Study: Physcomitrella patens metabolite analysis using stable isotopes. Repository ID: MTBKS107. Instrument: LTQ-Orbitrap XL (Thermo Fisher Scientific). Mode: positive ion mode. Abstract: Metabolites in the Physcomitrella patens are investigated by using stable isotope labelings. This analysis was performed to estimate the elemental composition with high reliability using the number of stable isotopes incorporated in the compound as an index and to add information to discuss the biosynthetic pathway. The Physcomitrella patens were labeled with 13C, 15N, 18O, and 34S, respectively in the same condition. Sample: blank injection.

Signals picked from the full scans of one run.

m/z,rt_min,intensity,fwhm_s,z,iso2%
166.144,16.81,5.0e3,12,-,-
186.981,16.89,4.6e3,49,-,-
171.993,16.93,6.0e3,19,-,-
228.986,16.97,1.2e4,40,-,-
593.157,16.97,4.8e3,57,-,-
110.522,17.01,1.5e4,24,-,-
159.965,17.01,1.2e4,193,-,-
300.202,17.05,4.5e4,12,1,-
163.133,17.05,4.0e4,40,-,-
283.175,17.05,1.7e4,12,-,-
110.008,17.05,9.0e3,23,-,-
112.018,17.09,3.3e4,35,-,-
204.967,17.12,5.6e4,19,-,-
217.998,17.12,1.9e4,14,-,-
186.981,17.12,1.0e4,17,-,-
258.886,17.12,7.5e3,14,-,-
111.522,17.12,7.3e3,40,-,-
321.894,17.12,6.2e3,12,-,-
306.892,17.12,5.8e3,17,-,-
287.889,17.17,1.0e4,12,-,-
185.023,17.17,5.0e3,17,-,-
186.952,17.28,9.1e3,42,-,-
149.956,17.32,2.0e4,12,-,-
228.986,17.32,1.2e4,21,-,-
100.510,17.32,9.3e3,14,-,-
181.988,17.32,6.7e3,54,-,-
197.750,17.32,4.9e3,99,-,-
110.522,17.36,1.4e4,47,-,-
186.960,17.36,1.3e4,23,-,-
158.000,17.36,8.6e3,43,-,-
158.964,17.36,8.2e3,82,-,-
158.958,17.36,7.4e3,23,-,-
232.975,17.36,6.8e3,33,-,-
113.964,17.44,6.3e4,9,-,-
314.181,17.60,5.7e3,14,-,-
181.988,17.64,4.9e3,17,-,-
119.107,17.68,3.8e4,1643,-,-
277.965,17.68,5.4e3,88,-,-
427.378,17.75,6.7e3,880,-,-
200.996,17.95,5.7e4,17,-,-
214.107,17.95,1.1e4,19,-,-
287.889,17.95,8.7e3,14,-,-
328.915,17.95,4.7e3,31,-,-
344.228,18.03,3.8e4,19,1,-
327.201,18.03,9.3e3,19,-,-
127.506,18.07,1.3e4,29,-,-
197.741,18.07,5.1e3,38,-,-
303.884,18.11,5.4e4,14,-,-
184.986,18.11,4.4e4,17,-,-
149.956,18.11,4.3e4,12,-,-
258.887,18.11,3.9e4,7,-,-
195.993,18.11,1.6e4,179,-,-
100.510,18.11,1.4e4,14,-,-
170.469,18.11,1.3e4,19,-,-
111.522,18.11,1.2e4,14,-,-
181.988,18.11,9.0e3,38,-,-
271.087,18.11,8.5e3,250,-,-
258.019,18.11,8.0e3,17,-,-
113.017,18.11,6.8e3,14,-,-
139.988,18.11,6.7e3,14,-,-
130.966,18.11,6.2e3,102,-,-
190.979,18.11,5.5e3,14,-,-
243.019,18.11,4.8e3,21,-,-
203.983,18.11,4.8e3,26,-,-
200.033,18.15,6.3e3,202,-,-
130.159,18.27,2.7e4,12,-,-
179.070,18.27,8.9e3,235,-,-
109.022,18.31,1.1e4,31,-,-
197.081,18.39,5.4e4,359,-,-
186.961,18.39,6.3e3,36,-,-
107.506,18.39,4.7e3,41,-,-
171.993,18.47,8.5e3,225,-,-
186.981,18.47,5.3e3,33,-,-
114.091,18.51,1.3e4,12,-,-
358.207,18.51,6.3e3,29,-,-
181.988,18.59,5.3e3,19,-,-
141.091,18.63,2.0e4,88,-,-
186.953,18.63,1.4e4,24,-,-
186.960,18.63,1.2e4,26,-,-
158.000,18.63,8.1e3,10,-,-
158.964,18.63,8.1e3,19,-,-
232.976,18.63,5.4e3,34,-,-
232.984,18.63,4.9e3,22,-,-
223.064,18.67,5.0e4,133,-,-
119.014,18.71,2.3e4,185,-,-
224.063,18.71,6.4e3,149,-,-
127.527,18.71,4.8e3,55,-,-
406.138,18.75,4.6e3,29,-,-
389.112,18.79,2.8e4,38,1,-
463.131,18.87,3.0e4,33,1,15
480.157,18.87,1.9e4,24,1,20
178.035,18.87,8.0e3,631,-,-
113.964,18.91,6.3e4,36,-,-
388.254,18.95,3.4e4,17,1,-
371.228,18.95,5.5e3,14,-,-
112.018,19.07,3.3e4,43,-,-
186.981,19.07,6.8e3,12,-,-
199.991,19.11,4.7e3,24,-,-
171.034,19.14,4.6e4,207,1,-
186.949,19.14,6.2e3,31,-,-
130.008,19.18,4.8e4,678,-,-
158.958,19.22,8.5e3,38,-,-
158.000,19.22,7.7e3,24,-,-
113.964,19.26,6.5e4,77,-,-
110.522,19.26,1.6e4,88,-,-
282.222,19.26,1.2e4,1111,-,-
186.981,19.26,8.1e3,26,-,-
196.091,19.26,6.4e3,245,-,-
181.988,19.26,6.4e3,31,-,-
170.469,19.26,6.1e3,21,-,-
402.233,19.30,8.0e3,19,-,-
197.738,19.30,4.9e3,57,-,-
200.996,19.38,5.7e4,10,-,-
970.116,19.38,2.4e4,10,1,-
217.998,19.38,2.2e4,17,-,-
159.969,19.38,1.9e4,10,-,-
148.018,19.38,7.3e3,26,-,-
321.894,19.38,5.3e3,14,-,-
181.988,19.38,5.2e3,10,-,-
783.067,19.42,1.4e4,24,1,-
432.280,19.58,3.8e4,12,1,-
110.522,19.62,1.5e4,31,-,-
415.254,19.62,4.8e3,17,-,-
186.961,19.66,7.0e3,33,-,-
565.155,19.82,6.7e3,10,-,-
210.170,19.90,1.2e4,41,-,-
181.988,19.90,4.7e3,48,-,-
446.260,19.94,8.6e3,17,-,-
238.201,19.94,7.2e3,48,-,-
228.986,19.98,1.3e4,26,-,-
149.956,19.98,1.0e4,12,-,-
258.886,19.98,6.0e3,17,-,-
193.143,20.02,2.8e4,55,-,-
186.951,20.02,8.0e3,43,-,-
186.962,20.06,5.1e3,24,-,-
476.307,20.14,3.4e4,12,1,-
190.993,20.14,7.1e3,328,-,-
459.280,20.14,6.0e3,12,-,-
112.018,20.30,4.9e4,22,-,-
149.956,20.30,2.3e4,10,-,-
169.977,20.30,1.8e4,691,-,-
258.886,20.30,9.9e3,7,-,-
303.884,20.34,2.2e4,12,-,-
368.127,20.34,1.3e4,7,-,-
186.981,20.34,7.8e3,48,-,-
170.469,20.34,7.8e3,15,-,-
111.522,20.34,6.4e3,32,-,-
449.108,20.43,2.1e4,12,-,-
110.522,20.47,1.6e4,59,-,-
186.953,20.47,1.2e4,12,-,-
186.959,20.47,1.2e4,19,-,-
228.986,20.47,1.0e4,49,1,-
186.952,20.51,8.1e3,51,-,-
232.154,20.51,6.9e3,120,-,-
490.286,20.51,6.5e3,14,-,-
147.970,20.51,5.8e3,19,-,-
204.123,20.55,6.8e3,73,-,-
520.333,20.67,3.1e4,12,1,-
186.981,20.79,5.4e3,12,-,-
129.127,20.87,2.1e4,12,-,-
449.108,20.87,1.4e4,12,-,-
183.102,20.87,8.1e3,64,-,-
157.086,20.87,6.5e3,176,-,-
147.138,21.00,2.1e4,12,-,-
287.081,21.00,2.0e4,12,-,-
246.055,21.00,4.8e3,10,-,-
200.996,21.04,5.0e4,97,-,-
159.969,21.04,1.4e4,97,-,-
125.986,21.04,1.2e4,82,-,-
214.107,21.04,9.4e3,75,-,-
247.943,21.04,5.4e3,92,-,-
112.018,21.12,3.9e4,20,-,-
564.359,21.12,2.7e4,12,1,-
986.110,21.12,8.2e3,27,1,-
186.953,21.12,7.9e3,25,-,-
262.165,21.12,5.2e3,92,-,-
276.181,21.17,9.3e3,30,-,-
181.988,21.17,6.7e3,74,-,-
246.170,21.17,5.7e3,97,-,-
100.510,21.21,7.2e3,20,-,-
184.986,21.29,3.7e4,27,1,33
228.986,21.29,9.0e3,17,-,-
321.894,21.29,5.4e3,30,-,-
1101.696,21.33,4.7e4,10,1,-
303.884,21.33,3.0e4,25,-,-
149.956,21.33,1.7e4,20,-,-
195.993,21.33,1.5e4,425,-,-
258.886,21.33,1.4e4,20,-,-
170.469,21.33,7.2e3,20,-,-
306.892,21.33,5.3e3,30,-,-
398.177,21.45,1.4e4,17,2,-
608.385,21.50,2.2e4,12,1,-
212.114,21.54,4.7e3,25,-,-
112.018,21.58,1.7e4,10,-,-
430.174,21.58,7.6e3,10,-,-
230.984,21.58,5.2e3,32,-,-
228.986,21.62,8.3e3,40,-,-
188.128,21.70,1.6e4,15,-,-
415.169,21.70,9.6e3,13,2,-
170.118,21.70,5.4e3,13,-,-
186.981,21.70,5.1e3,32,-,-
112.018,21.78,2.0e4,40,-,-
195.088,21.83,6.6e4,28,-,-
102.091,21.83,5.1e4,82,-,-
110.522,21.83,1.4e4,30,-,-
223.988,21.83,1.3e4,1494,-,-
168.123,21.83,7.9e3,740,-,-
110.008,21.83,7.8e3,18,-,-
171.993,21.83,5.0e3,25,-,-
652.411,21.87,1.8e4,10,-,-
287.889,21.95,8.7e3,97,-,-
290.160,21.95,7.2e3,35,-,-
186.981,21.95,6.2e3,15,-,-
433.113,22.08,1.0e4,15,-,-
696.437,22.20,7.8e3,10,-,-
186.953,22.20,6.5e3,32,-,-
584.204,22.20,5.0e3,70,-,-
110.522,22.24,1.5e4,25,-,-
129.127,22.28,5.2e3,12,-,-
102.034,22.33,3.7e4,659,-,-
158.000,22.33,8.3e3,48,-,-
171.993,22.33,4.6e3,74,-,-
113.964,22.41,5.6e4,10,-,-
169.086,22.41,2.0e4,45,-,-
228.986,22.41,9.7e3,42,-,-
230.984,22.41,5.7e3,81,-,-
155.107,22.45,5.5e3,118,-,-
168.065,22.57,7.0e3,12,-,-
173.030,22.61,5.8e4,49,-,-
186.953,22.69,8.3e3,12,-,-
306.191,22.73,6.4e3,86,-,-
186.952,22.73,6.1e3,29,-,-
278.160,22.73,5.5e3,57,-,-
111.020,22.78,6.1e4,19,-,-
152.477,22.86,4.7e3,32,-,-
113.964,22.94,5.7e4,56,-,-
112.018,22.94,2.2e4,44,-,-
186.981,22.94,4.8e3,46,-,-
102.091,23.02,6.4e4,73,-,-
111.020,23.02,5.8e4,22,-,-
182.190,23.14,1.5e4,19,-,-
158.958,23.14,6.2e3,36,-,-
186.953,23.18,8.7e3,69,-,-
186.960,23.18,7.1e3,54,-,-
228.986,23.47,9.7e3,115,1,-
112.018,23.51,2.9e4,56,-,-
303.884,23.51,1.5e4,20,-,-
149.956,23.51,8.2e3,15,-,-
467.301,23.51,6.0e3,7,-,-
171.993,23.51,5.1e3,12,-,-
170.469,23.51,4.8e3,22,-,-
173.030,23.55,6.1e4,461,-,-
1118.722,23.55,1.4e4,12,-,-
1101.696,23.55,6.6e3,15,-,-
241.204,23.59,5.5e4,10,2,-
186.952,23.59,5.0e3,10,-,-
251.185,23.71,3.3e4,50,-,-
172.133,23.71,8.9e3,29,-,-
158.000,23.71,5.3e3,37,-,-
171.993,23.79,5.2e3,19,-,-
102.091,23.92,6.4e4,37,1,-
113.964,23.92,5.5e4,210,-,-
111.522,23.92,6.8e3,93,-,-
112.018,24.08,2.9e4,35,-,-
149.956,24.17,1.4e4,15,-,-
172.153,24.25,1.3e4,988,-,-
170.469,24.29,5.2e3,37,-,-
181.988,24.29,4.9e3,137,-,-
186.981,24.29,4.8e3,20,-,-
202.144,24.37,6.0e3,15,-,-
110.522,24.50,1.9e4,167,-,-
102.091,24.58,6.2e4,29,-,-
197.081,24.62,3.9e4,29,-,-
149.956,24.74,7.5e3,12,-,-
422.326,24.82,6.6e3,419,-,-
1118.722,24.82,5.0e3,15,-,-
294.191,24.94,4.7e3,147,-,-
186.959,25.02,9.4e3,34,-,-
228.986,25.02,6.7e3,34,-,-
158.964,25.02,6.5e3,29,-,-
158.958,25.02,6.3e3,27,-,-
158.959,25.02,6.0e3,39,-,-
145.122,25.02,4.6e3,15,-,-
102.091,25.06,6.4e4,24,-,-
197.081,25.06,4.0e4,27,-,-
186.981,25.06,4.6e3,86,-,-
109.522,25.10,5.8e3,34,-,-
177.112,25.14,1.1e4,14,-,-
107.506,25.14,5.2e3,68,-,-
169.086,25.18,8.9e3,53,-,-
143.107,25.23,5.8e3,78,-,-
100.510,25.30,1.2e4,22,-,-
149.956,25.34,3.2e4,12,-,-
303.884,25.34,3.1e4,12,-,-
184.986,25.34,2.6e4,19,-,-
156.966,25.34,2.4e4,78,-,-
170.469,25.34,1.4e4,12,-,-
306.892,25.34,5.4e3,12,-,-
113.017,25.34,5.3e3,24,-,-
112.018,25.39,4.3e4,24,-,-
258.887,25.39,1.2e4,12,-,-
368.128,25.39,1.0e4,12,-,-
111.522,25.39,8.7e3,17,-,-
171.993,25.39,5.7e3,12,-,-
141.953,25.39,5.1e3,27,-,-
282.910,25.39,4.8e3,10,-,-
302.020,25.43,5.2e4,24,1,6
199.180,25.43,2.9e4,1224,-,-
265.972,25.43,2.1e4,19,-,-
386.015,25.43,9.9e3,17,-,-
190.071,25.43,9.1e3,20,-,-
591.289,25.43,8.1e3,22,-,-
237.019,25.43,7.8e3,41,-,-
320.030,25.43,6.2e3,24,-,-
274.201,25.43,5.2e3,49,-,-
197.701,25.43,5.0e3,44,-,-
305.004,25.43,4.7e3,24,-,-
149.045,25.47,3.8e4,15,-,-
252.046,25.47,1.4e4,29,-,-
278.045,25.47,1.2e4,24,-,-
250.051,25.47,8.7e3,34,-,-
562.335,25.47,7.7e3,17,-,-
406.924,25.47,7.2e3,22,-,-
283.024,25.47,7.2e3,24,-,-
147.970,25.47,5.2e3,39,-,-
167.055,25.47,4.9e3,17,-,-
188.128,25.51,8.7e3,49,-,-
197.081,25.55,3.9e4,744,-,-
246.170,25.55,7.2e3,49,-,-
171.102,25.59,2.0e4,51,-,-
216.159,25.63,8.0e3,54,-,-
110.522,25.71,1.5e4,51,-,-
352.233,25.84,7.3e3,714,-,-
110.522,26.00,1.7e4,10,-,-
174.128,26.00,9.7e3,1006,-,-
107.070,26.00,9.0e3,25,-,-
180.159,26.04,2.2e4,15,-,-
208.191,26.04,7.5e3,17,-,-
228.986,26.16,7.2e3,41,-,-
568.192,26.29,1.0e4,542,-,-
302.196,26.33,6.7e3,39,1,-
288.181,26.41,5.5e3,124,-,-
186.953,26.45,7.4e3,34,-,-
274.165,26.53,8.8e3,41,-,-
235.154,26.53,6.4e3,34,-,-
303.884,26.57,2.2e4,10,-,-
289.043,26.57,1.3e4,163,-,-
186.981,26.57,9.1e3,10,-,-
228.986,26.57,8.0e3,12,-,-
309.227,26.61,9.0e3,63,-,-
326.254,26.61,6.6e3,39,-,-
110.522,26.65,1.3e4,61,-,-
186.953,26.73,9.4e3,27,-,-
107.506,26.73,5.0e3,39,-,-
185.117,26.73,4.9e3,78,-,-
170.469,26.77,9.7e3,10,-,-
228.986,26.77,6.9e3,12,-,-
149.956,26.81,1.7e4,17,-,-
245.988,26.81,1.2e4,144,-,-
258.887,26.81,1.1e4,17,-,-
111.522,26.81,7.7e3,29,-,-
139.988,26.81,6.3e3,34,-,-
566.192,26.81,5.0e3,20,-,-
238.201,26.85,5.1e4,17,1,-
151.096,26.85,2.9e4,27,-,-
216.159,26.85,2.7e4,12,-,-
229.141,26.85,1.4e4,17,-,-
368.127,26.85,1.2e4,19,-,-
260.186,26.85,6.8e3,17,-,-
198.149,26.85,6.7e3,12,-,-
145.122,26.85,4.9e3,22,-,-
133.086,26.89,6.4e3,24,-,-
314.269,26.89,5.0e3,650,-,-
113.964,27.01,5.0e4,323,-,-
1118.722,27.05,1.4e4,25,1,-
1101.696,27.05,1.1e4,12,1,-
228.986,27.14,7.2e3,20,-,-
141.959,27.18,6.4e4,34,-,-
110.522,27.18,1.4e4,20,-,-
110.008,27.22,9.9e3,264,-,-
290.196,27.26,8.0e3,63,-,-
158.000,27.26,4.6e3,17,-,-
262.165,27.30,6.9e3,63,-,-
129.127,27.42,7.7e3,27,-,-
268.212,27.46,6.8e3,19,-,-
141.091,27.50,6.3e3,75,-,-
112.018,27.54,2.8e4,90,-,-
110.522,27.54,1.4e4,17,-,-
228.986,27.54,7.3e3,41,-,-
304.175,27.58,7.3e3,561,-,-
289.237,27.58,5.4e3,34,-,-
197.694,27.70,4.8e3,124,-,-
183.078,27.86,7.2e3,12,-,-
181.988,27.90,4.7e3,273,-,-
141.959,28.19,6.2e4,58,-,-
426.270,28.19,6.4e3,136,-,-
110.522,28.23,1.4e4,37,-,-
246.134,28.39,6.3e3,27,-,-
414.298,28.52,9.3e3,330,-,-
111.522,28.52,7.0e3,112,-,-
